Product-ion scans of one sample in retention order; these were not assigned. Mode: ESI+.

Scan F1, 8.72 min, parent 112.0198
m/z, 相対強度
100.0203, 100
100.9110, 56
102.0504, 39

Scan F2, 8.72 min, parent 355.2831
m/z, 相対強度
87.0421, 9
148.9641, 8
155.1035, 3
163.0809, 7
163.1444, 13
202.0646, 12
233.1110, 9
235.1366, 11
242.0264, 12
272.1616, 10
295.1704, 10
297.1442, 7
310.3146, 11
315.8083, 13
321.2433, 7
338.3491, 9
353.0822, 7
353.1065, 12
353.2647, 9
353.3531, 6
355.2820, 100

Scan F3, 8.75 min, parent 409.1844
m/z, 相対強度
85.1003, 20
91.9670, 19
98.0226, 17
109.1021, 18
115.1083, 14
116.0552, 30
117.0615, 30
159.1024, 25
172.1165, 100
173.1152, 22
173.1601, 43
181.1096, 21
195.1290, 22
204.0969, 30
230.1976, 10
233.0807, 22
242.9272, 11
256.0566, 17
257.0372, 20
259.1737, 15
275.2893, 12
280.9513, 18
326.2614, 16
347.3593, 24
352.1362, 20
376.0975, 16
391.3451, 11
407.3688, 25

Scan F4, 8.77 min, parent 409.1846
m/z, 相対強度
116.0529, 100
150.0605, 44
172.1174, 58
172.1415, 44
176.1550, 35
185.9677, 19
186.8851, 20
191.1786, 32
204.0987, 31
206.0971, 26
207.8874, 40
223.0906, 19
231.2062, 48
237.2264, 46
257.0437, 24
263.1991, 26
284.8196, 28
287.0582, 17
311.2191, 28
338.2141, 24
342.9758, 33
347.3224, 26
362.8438, 28
365.2939, 26
371.1664, 64
376.2559, 31
391.3554, 28
393.3455, 26

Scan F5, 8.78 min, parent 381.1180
m/z, 相対強度
87.0478, 69
89.0604, 77
99.1219, 79
116.0551, 61
152.0982, 90
174.9934, 62
179.0956, 61
195.1263, 87
196.1244, 58
251.0494, 82
254.2469, 86
267.1579, 52
274.7620, 86
294.8771, 100
310.0104, 54
321.3434, 39
335.2887, 59
338.3494, 82
348.8170, 59
357.1826, 62
365.3129, 75
367.2798, 46
370.2343, 73
379.2074, 49

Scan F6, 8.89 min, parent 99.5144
m/z, 相対強度
97.9556, 59
99.5153, 100

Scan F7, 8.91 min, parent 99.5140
m/z, 相対強度
88.0017, 13
90.5730, 36
99.5147, 100

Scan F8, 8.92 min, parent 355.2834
m/z, 相対強度
80.9509, 17
95.0830, 17
102.0925, 13
105.0378, 20
145.0932, 19
169.1034, 12
170.1208, 14
173.0919, 13
199.0103, 22
220.9932, 11
236.0519, 12
242.0479, 9
242.2025, 26
255.1633, 16
284.3128, 19
296.3291, 15
308.1961, 14
310.3040, 13
311.3168, 12
321.2787, 14
331.2963, 15
339.1648, 13
341.2363, 13
353.1624, 17
353.2035, 15
353.2635, 14
353.3006, 13
355.2816, 100

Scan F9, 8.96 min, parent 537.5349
m/z, 相対強度
86.9290, 6
157.1202, 7
169.0724, 5
199.1898, 6
203.1283, 7
242.0510, 7
245.9758, 7
254.0564, 5
254.2497, 5
257.7099, 5
261.1228, 7
266.8327, 7
269.2507, 5
281.2958, 24
282.2042, 5
282.2810, 100
283.2830, 21
283.9510, 6
284.2894, 8
299.3049, 22
327.3284, 6
337.1025, 7
338.1040, 6
371.1599, 10
475.2418, 7
479.3065, 5
499.2734, 14
537.5327, 65

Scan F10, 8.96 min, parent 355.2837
m/z, 相対強度
97.1036, 12
158.9895, 17
178.0780, 16
183.1375, 21
209.1213, 12
235.1671, 17
241.0809, 8
253.1827, 15
263.2439, 20
276.8777, 20
283.1711, 9
284.1520, 16
292.0911, 13
292.9989, 15
306.3564, 8
310.3040, 11
313.8789, 14
314.1431, 19
325.0237, 9
337.2274, 15
338.3453, 9
338.9489, 9
339.3516, 8
353.0816, 16
353.1998, 11
353.2334, 14
353.2881, 17
355.2833, 100

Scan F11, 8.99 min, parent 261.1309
m/z, 相対強度
97.0665, 12
107.0685, 19
116.0550, 16
118.9270, 2
136.0793, 14
160.0968, 2
173.0293, 18
176.0968, 17
184.0992, 15
191.1125, 22
193.9810, 6
201.1191, 15
204.1525, 16
238.8824, 13
243.1286, 14
244.0873, 11
245.1754, 19
261.1338, 100

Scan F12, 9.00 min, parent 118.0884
m/z, 相対強度
75.6572, 21
78.8261, 9
78.9585, 2
85.3976, 2
111.2281, 17
118.0899, 100

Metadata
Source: Homo sapiens
Instrument: maXis
Preparation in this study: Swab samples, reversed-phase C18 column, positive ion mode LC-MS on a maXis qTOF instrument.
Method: C18 column, positive mode, maXis
Material: swab, eye
Study: Surferbiome Morocco
Tags: surferbiome, americangut
Accession: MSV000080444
